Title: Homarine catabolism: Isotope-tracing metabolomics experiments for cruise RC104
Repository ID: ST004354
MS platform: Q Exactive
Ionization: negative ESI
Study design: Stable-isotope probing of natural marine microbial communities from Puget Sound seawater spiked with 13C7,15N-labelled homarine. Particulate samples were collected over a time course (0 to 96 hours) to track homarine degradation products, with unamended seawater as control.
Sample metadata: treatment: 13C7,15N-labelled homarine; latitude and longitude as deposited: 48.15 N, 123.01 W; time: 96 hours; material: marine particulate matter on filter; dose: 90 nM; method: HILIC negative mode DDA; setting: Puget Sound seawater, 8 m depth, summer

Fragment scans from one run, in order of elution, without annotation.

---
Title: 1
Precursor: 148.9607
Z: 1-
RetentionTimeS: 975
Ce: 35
mass: [51.959, 67.945, 69.918, 70.049, 73.005, 73.062, 74.993, 75.993, 90.970, 95.972, 122.035, 131.835, 148.961]
y: [1, 1, 1, 1, 1, 1, 54, 1, 1, 1, 1, 1, 100]

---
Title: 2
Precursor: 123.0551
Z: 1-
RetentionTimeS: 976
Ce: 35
mass: [51.994, 58.029, 60.992, 62.004, 65.013, 78.958, 81.045, 82.029, 95.013, 95.024, 95.060, 123.055]
y: [5, 18, 9, 5, 19, 7, 98, 30, 8, 7, 8, 100]

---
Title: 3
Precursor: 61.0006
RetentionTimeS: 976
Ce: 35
mass: [60.992]
y: [100]

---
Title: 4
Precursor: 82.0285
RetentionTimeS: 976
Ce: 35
mass: [64.018, 65.997, 66.009, 82.029]
y: [5, 9, 6, 100]

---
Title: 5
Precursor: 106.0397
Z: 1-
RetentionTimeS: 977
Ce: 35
mass: [59.995, 64.018, 65.013, 72.957, 106.040]
y: [1, 11, 15, 1, 100]

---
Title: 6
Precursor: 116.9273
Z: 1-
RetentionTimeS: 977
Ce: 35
mass: [73.028, 90.008, 99.925, 116.927]
y: [4, 3, 19, 100]

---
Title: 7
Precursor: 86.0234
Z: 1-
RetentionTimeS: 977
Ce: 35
mass: [63.954, 68.914, 86.023]
y: [11, 9, 100]

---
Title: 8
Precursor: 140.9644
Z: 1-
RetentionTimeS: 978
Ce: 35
mass: [60.915, 63.961, 74.993, 75.895, 75.993, 82.937, 93.033, 99.055, 114.009, 137.064]
y: [1, 7, 100, 1, 2, 1, 1, 1, 1, 1]

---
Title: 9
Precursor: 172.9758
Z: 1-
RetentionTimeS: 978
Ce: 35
mass: [56.068, 64.046, 65.013, 67.029, 74.993, 81.044, 90.970, 91.029, 105.044, 106.040, 118.040, 119.024, 131.035, 132.056, 132.983, 133.984, 146.035, 146.071, 154.946, 154.959, 172.976]
y: [1, 1, 5, 4, 42, 2, 15, 5, 2, 4, 2, 5, 3, 11, 100, 3, 7, 5, 9, 11, 83]

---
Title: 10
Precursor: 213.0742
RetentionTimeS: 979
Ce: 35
mass: [63.961, 64.969, 65.968, 66.965, 92.049, 93.053, 136.043, 137.046, 141.001, 142.004, 146.097, 147.100, 148.112, 149.115, 156.012, 157.015, 213.078]
y: [10, 21, 2, 1, 3, 3, 2, 2, 4, 5, 1, 8, 1, 11, 2, 2, 100]

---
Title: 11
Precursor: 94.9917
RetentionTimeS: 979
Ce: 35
mass: [76.969, 94.992]
y: [100, 17]

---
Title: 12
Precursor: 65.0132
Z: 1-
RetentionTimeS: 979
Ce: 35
mass: [64.006, 64.969, 65.013]
y: [2, 1, 100]

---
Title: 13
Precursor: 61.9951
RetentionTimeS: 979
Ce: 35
mass: [60.992, 61.987, 61.995]
y: [1, 100, 30]

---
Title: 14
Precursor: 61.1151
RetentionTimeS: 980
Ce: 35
mass: [60.992]
y: [100]

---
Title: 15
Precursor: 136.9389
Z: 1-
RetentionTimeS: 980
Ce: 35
mass: [78.958, 136.939]
y: [3, 100]

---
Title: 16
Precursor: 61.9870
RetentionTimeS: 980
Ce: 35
mass: [60.992, 61.987, 61.995]
y: [1, 100, 31]

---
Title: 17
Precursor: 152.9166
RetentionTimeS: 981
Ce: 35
mass: [74.992, 78.958, 82.028, 86.997, 134.960, 152.917]
y: [2, 5, 1, 1, 2, 100]

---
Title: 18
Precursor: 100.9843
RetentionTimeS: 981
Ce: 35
mass: [55.060, 56.995, 57.011, 58.029, 60.992, 74.993]
y: [16, 63, 15, 76, 27, 100]

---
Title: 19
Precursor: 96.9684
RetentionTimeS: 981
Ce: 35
mass: [78.958, 78.966, 79.956]
y: [73, 12, 100]

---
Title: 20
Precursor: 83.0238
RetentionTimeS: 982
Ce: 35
mass: [65.013, 65.997, 83.024]
y: [2, 1, 100]

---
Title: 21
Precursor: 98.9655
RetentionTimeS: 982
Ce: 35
mass: [81.952]
y: [100]

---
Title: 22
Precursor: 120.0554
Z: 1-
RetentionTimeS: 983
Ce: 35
mass: [53.941, 57.056, 61.987, 65.013, 66.927, 72.915, 79.029, 93.044, 94.992, 120.056]
y: [1, 1, 2, 3, 1, 1, 4, 1, 2, 100]

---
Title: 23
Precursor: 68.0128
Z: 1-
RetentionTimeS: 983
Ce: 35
mass: [50.002, 65.997, 68.013]
y: [36, 3, 100]

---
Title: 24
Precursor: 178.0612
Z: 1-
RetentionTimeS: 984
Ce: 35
mass: [56.971, 58.044, 59.942, 61.987, 65.013, 66.053, 82.040, 109.040, 119.024, 121.117, 124.050, 136.051, 136.939, 137.940, 138.937, 151.050, 178.061]
y: [7, 7, 9, 24, 12, 8, 16, 14, 8, 7, 11, 15, 8, 100, 47, 9, 23]

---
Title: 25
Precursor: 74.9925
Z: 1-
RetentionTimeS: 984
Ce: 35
mass: [74.993]
y: [100]

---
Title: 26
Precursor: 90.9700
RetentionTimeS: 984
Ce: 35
mass: [50.002, 61.887, 70.036, 74.990, 90.970]
y: [5, 1, 1, 9, 100]

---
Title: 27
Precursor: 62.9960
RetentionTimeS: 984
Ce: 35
mass: [62.996]
y: [100]

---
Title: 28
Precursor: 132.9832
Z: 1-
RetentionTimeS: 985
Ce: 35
mass: [65.013, 67.029, 74.993, 82.040, 91.029, 93.000, 106.040, 132.983]
y: [2, 1, 8, 1, 2, 3, 2, 100]

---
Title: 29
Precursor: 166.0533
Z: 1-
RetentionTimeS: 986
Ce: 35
mass: [58.888, 67.029, 73.101, 74.993, 79.956, 80.964, 81.045, 82.040, 97.040, 107.060, 119.153, 122.032, 124.051, 139.051, 166.054]
y: [1, 1, 1, 2, 50, 3, 3, 2, 3, 1, 1, 2, 4, 3, 100]

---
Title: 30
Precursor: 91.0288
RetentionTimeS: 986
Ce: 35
mass: [50.002, 59.966, 64.018, 74.990, 75.977, 91.029]
y: [21, 4, 5, 37, 3, 100]
